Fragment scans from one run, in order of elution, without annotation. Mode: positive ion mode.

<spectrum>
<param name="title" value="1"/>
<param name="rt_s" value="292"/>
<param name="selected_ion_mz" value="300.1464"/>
<productMz>283.309 282.309 259.113 256.181 89.989</productMz>
<I>16.3 100.0 2.0 2.6 17.0</I>
</spectrum>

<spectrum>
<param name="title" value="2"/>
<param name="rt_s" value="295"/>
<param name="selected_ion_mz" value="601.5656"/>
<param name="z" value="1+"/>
<productMz>584.610 583.536 566.568 563.611 543.404 542.312 541.264 525.572 520.223 519.367 516.247 485.293 461.095 441.295 420.275 372.330 301.225 293.111</productMz>
<I>31.3 20.1 4.7 6.1 22.1 6.5 12.5 4.2 6.1 8.0 13.1 11.9 4.2 6.7 6.6 6.9 100.0 4.5</I>
</spectrum>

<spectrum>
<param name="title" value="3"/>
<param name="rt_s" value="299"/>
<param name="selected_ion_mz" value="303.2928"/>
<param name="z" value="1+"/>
<productMz>303.290 242.240 241.236 240.234 222.938 220.974 206.964 200.055 167.036 132.055 97.904</productMz>
<I>25.1 100.0 34.2 14.1 2.4 8.2 2.1 2.0 2.1 2.2 2.0</I>
</spectrum>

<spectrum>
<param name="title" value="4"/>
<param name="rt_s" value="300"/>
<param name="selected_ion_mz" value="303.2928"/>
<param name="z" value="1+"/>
<productMz>242.294 241.282 240.282</productMz>
<I>85.0 100.0 29.0</I>
</spectrum>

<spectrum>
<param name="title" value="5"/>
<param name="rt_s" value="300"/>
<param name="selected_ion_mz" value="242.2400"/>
<productMz>225.179 207.251 196.884 184.165 182.963 182.131 181.211 106.135</productMz>
<I>100.0 70.9 19.2 74.1 66.1 29.9 21.0 7.1</I>
</spectrum>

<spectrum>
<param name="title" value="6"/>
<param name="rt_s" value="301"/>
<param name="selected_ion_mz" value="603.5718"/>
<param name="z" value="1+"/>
<productMz>586.469 585.654 576.288 559.306 531.551 525.000 521.138 519.255 517.090 509.925 501.369 459.260 438.344 403.188 383.332 339.320 302.191 301.360</productMz>
<I>10.0 19.6 11.2 12.6 16.8 100.0 14.2 23.0 15.4 9.7 15.0 9.4 9.7 14.3 9.5 10.3 37.9 24.8</I>
</spectrum>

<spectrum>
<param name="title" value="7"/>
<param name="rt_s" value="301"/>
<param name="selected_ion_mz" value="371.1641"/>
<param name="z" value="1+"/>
<productMz>355.210 339.294 334.391 312.387 311.360 310.342 299.354 289.099 259.206 241.226 228.196 227.139 193.176 147.099 129.060 122.878 111.106 85.055</productMz>
<I>12.8 10.4 9.2 10.1 60.9 66.9 9.7 9.7 100.0 27.4 17.1 13.6 11.4 45.8 65.9 13.8 19.0 14.9</I>
</spectrum>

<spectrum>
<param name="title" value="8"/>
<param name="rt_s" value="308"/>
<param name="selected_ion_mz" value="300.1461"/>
<productMz>300.146 282.244 273.087 207.754 178.105 177.955 168.177 156.812 121.102 98.922 93.923 92.883 91.116 90.055</productMz>
<I>100.0 3.2 0.8 0.7 0.7 0.7 0.7 0.7 0.7 0.8 0.7 0.6 0.7 5.9</I>
</spectrum>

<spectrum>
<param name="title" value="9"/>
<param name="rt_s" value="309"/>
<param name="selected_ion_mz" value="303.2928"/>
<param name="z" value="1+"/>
<productMz>303.292 242.240 241.237 240.233 220.971</productMz>
<I>18.6 100.0 31.2 14.8 2.1</I>
</spectrum>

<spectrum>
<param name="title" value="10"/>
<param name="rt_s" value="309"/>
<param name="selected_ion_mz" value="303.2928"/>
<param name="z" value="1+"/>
<productMz>242.252 241.273 240.258</productMz>
<I>100.0 53.6 18.1</I>
</spectrum>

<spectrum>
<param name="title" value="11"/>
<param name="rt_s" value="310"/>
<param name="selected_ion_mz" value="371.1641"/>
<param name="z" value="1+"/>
<productMz>354.333 353.352 352.279 312.300 311.225 310.223 268.221 259.295 241.088 227.986 227.142 210.208 209.150 191.202 147.021 128.989 111.005 85.073</productMz>
<I>28.7 34.2 30.7 31.3 100.0 37.1 25.5 50.9 29.5 17.7 21.3 21.3 40.4 18.7 41.9 43.7 26.7 21.0</I>
</spectrum>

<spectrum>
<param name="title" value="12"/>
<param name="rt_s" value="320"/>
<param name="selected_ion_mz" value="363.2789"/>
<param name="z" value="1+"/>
<productMz>363.279 327.303 302.226 266.249 149.024</productMz>
<I>24.7 4.2 92.0 100.0 2.2</I>
</spectrum>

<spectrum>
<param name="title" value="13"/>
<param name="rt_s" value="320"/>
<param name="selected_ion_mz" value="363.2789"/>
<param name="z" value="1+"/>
<productMz>327.305 302.251 266.301</productMz>
<I>11.3 100.0 16.5</I>
</spectrum>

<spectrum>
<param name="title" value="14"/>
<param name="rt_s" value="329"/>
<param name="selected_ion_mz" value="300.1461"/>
<productMz>300.146 296.986 296.313 275.721 246.312 240.232 209.951 207.032 180.137 138.103 120.902 106.014</productMz>
<I>100.0 0.7 0.6 0.7 0.7 1.6 0.7 0.6 0.6 0.8 0.7 0.7</I>
</spectrum>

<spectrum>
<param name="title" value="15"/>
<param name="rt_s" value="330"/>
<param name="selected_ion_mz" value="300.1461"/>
<productMz>283.078 282.298 281.329 269.128 258.225 254.214 243.141 224.939 204.135 199.243 99.102 90.127 71.096</productMz>
<I>79.0 100.0 9.0 4.2 14.4 25.3 18.8 14.5 14.8 10.8 7.8 27.1 17.9</I>
</spectrum>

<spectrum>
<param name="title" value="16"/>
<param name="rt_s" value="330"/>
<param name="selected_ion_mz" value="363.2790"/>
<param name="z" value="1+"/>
<productMz>363.279 327.302 302.226 266.249</productMz>
<I>15.1 7.6 43.0 100.0</I>
</spectrum>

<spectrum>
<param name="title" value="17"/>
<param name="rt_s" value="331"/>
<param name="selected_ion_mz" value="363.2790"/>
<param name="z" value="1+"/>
<productMz>327.292 302.237 266.281 247.064</productMz>
<I>40.0 100.0 22.7 2.3</I>
</spectrum>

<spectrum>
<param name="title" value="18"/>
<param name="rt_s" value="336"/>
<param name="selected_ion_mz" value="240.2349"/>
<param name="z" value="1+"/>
<productMz>223.189 222.105 207.174 206.247 199.050 197.985 195.182 180.175 179.191 178.103 168.177 166.167 150.093 144.170 138.165 133.127 114.100 86.110</productMz>
<I>59.7 22.4 100.0 52.3 20.6 62.5 25.8 33.3 41.9 16.5 69.5 26.2 88.5 20.2 86.7 49.5 31.1 47.3</I>
</spectrum>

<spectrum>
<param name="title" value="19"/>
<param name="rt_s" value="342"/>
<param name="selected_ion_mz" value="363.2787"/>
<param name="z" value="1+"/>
<productMz>363.278 327.302 302.226 266.249</productMz>
<I>13.6 9.5 58.3 100.0</I>
</spectrum>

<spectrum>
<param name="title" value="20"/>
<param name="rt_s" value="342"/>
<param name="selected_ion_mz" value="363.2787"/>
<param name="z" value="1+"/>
<productMz>327.324 302.262 266.318 247.198</productMz>
<I>39.3 100.0 13.5 2.5</I>
</spectrum>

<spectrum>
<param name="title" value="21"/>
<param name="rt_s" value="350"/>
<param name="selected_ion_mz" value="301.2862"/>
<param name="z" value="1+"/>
<productMz>301.287 240.233</productMz>
<I>15.2 100.0</I>
</spectrum>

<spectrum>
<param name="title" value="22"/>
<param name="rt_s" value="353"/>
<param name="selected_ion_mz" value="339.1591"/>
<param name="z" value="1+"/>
<productMz>321.322 294.912 281.149 279.237 277.175 265.249 261.125 219.187 210.842 195.249 176.986 165.133 154.132 153.101 151.123 142.869 85.069 81.088</productMz>
<I>100.0 5.6 5.6 29.7 4.3 12.2 4.6 4.9 4.1 7.3 5.9 7.2 4.6 9.9 9.6 58.4 5.0 4.7</I>
</spectrum>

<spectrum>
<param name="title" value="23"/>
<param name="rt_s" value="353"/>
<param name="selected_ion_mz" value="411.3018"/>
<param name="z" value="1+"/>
<productMz>393.412 375.219 369.048 357.361 353.231 351.393 350.293 329.104 327.350 309.255 279.288 271.281 266.037 193.161 164.914 152.147 141.067 116.987</productMz>
<I>32.2 5.0 14.6 3.8 68.2 6.0 5.7 5.4 3.3 3.5 3.1 5.0 4.4 5.3 2.9 3.2 11.3 100.0</I>
</spectrum>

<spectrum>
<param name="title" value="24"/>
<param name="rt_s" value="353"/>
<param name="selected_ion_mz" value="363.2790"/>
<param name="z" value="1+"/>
<productMz>363.279 327.302 302.226 266.249</productMz>
<I>16.2 8.6 100.0 63.5</I>
</spectrum>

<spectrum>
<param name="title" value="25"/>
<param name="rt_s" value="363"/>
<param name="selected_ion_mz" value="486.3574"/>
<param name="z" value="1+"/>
<productMz>477.499 469.375 467.960 428.347 426.171 400.023 399.277 392.738 360.224 359.363 348.390 336.395 329.239 300.950 291.291 273.045</productMz>
<I>5.2 100.0 5.9 3.5 2.1 2.9 91.5 3.6 8.6 10.6 4.2 3.4 6.5 2.5 3.3 2.5</I>
</spectrum>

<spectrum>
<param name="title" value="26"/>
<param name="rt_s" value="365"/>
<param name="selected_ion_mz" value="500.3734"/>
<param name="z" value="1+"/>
<productMz>452.709 385.181 359.260 358.736 350.747 276.054 260.708 257.273 201.166 193.895 163.016 140.180 134.109 131.087 129.056 111.973 102.128 93.071</productMz>
<I>3.2 3.9 28.3 3.3 3.5 3.3 3.4 3.1 3.9 3.5 3.2 2.9 3.0 3.2 3.9 3.2 100.0 6.0</I>
</spectrum>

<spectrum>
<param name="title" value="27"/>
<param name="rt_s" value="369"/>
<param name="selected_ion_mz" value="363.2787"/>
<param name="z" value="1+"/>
<productMz>363.279 327.302 302.226 266.249</productMz>
<I>11.4 4.9 100.0 23.2</I>
</spectrum>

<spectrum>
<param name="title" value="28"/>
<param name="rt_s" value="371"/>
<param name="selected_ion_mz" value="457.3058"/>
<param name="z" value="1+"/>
<productMz>448.467 440.162 439.271 401.353 399.306 398.230 397.003 383.331 380.423 379.140 370.229 350.843 339.124 314.235 299.305 281.123 260.194 161.093</productMz>
<I>21.0 10.7 26.5 3.9 100.0 7.6 27.5 7.3 5.2 5.4 4.4 4.1 4.9 8.4 7.4 4.8 4.6 5.9</I>
</spectrum>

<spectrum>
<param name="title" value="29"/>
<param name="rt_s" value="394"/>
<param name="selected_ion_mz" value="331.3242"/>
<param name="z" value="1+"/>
<productMz>270.271 269.268 268.264</productMz>
<I>100.0 29.2 13.9</I>
</spectrum>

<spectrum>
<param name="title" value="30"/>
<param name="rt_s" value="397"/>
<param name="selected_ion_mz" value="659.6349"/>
<productMz>642.598 641.535 629.425 616.385 603.438 600.382 599.349 577.085 547.278 531.390 516.411 512.375 465.499 435.210 349.880 331.373 317.659 162.209</productMz>
<I>100.0 38.5 11.2 12.9 12.9 19.1 22.4 56.7 10.9 32.5 28.0 10.5 14.1 10.5 22.3 37.5 12.9 22.3</I>
</spectrum>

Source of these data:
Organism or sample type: Homo sapiens
Instrument: LTQ Orbitrap Velos
Sample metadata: strain: HEK293T; time: 48 h; treatment: viral protein orf6 plasmid; material: cells
Data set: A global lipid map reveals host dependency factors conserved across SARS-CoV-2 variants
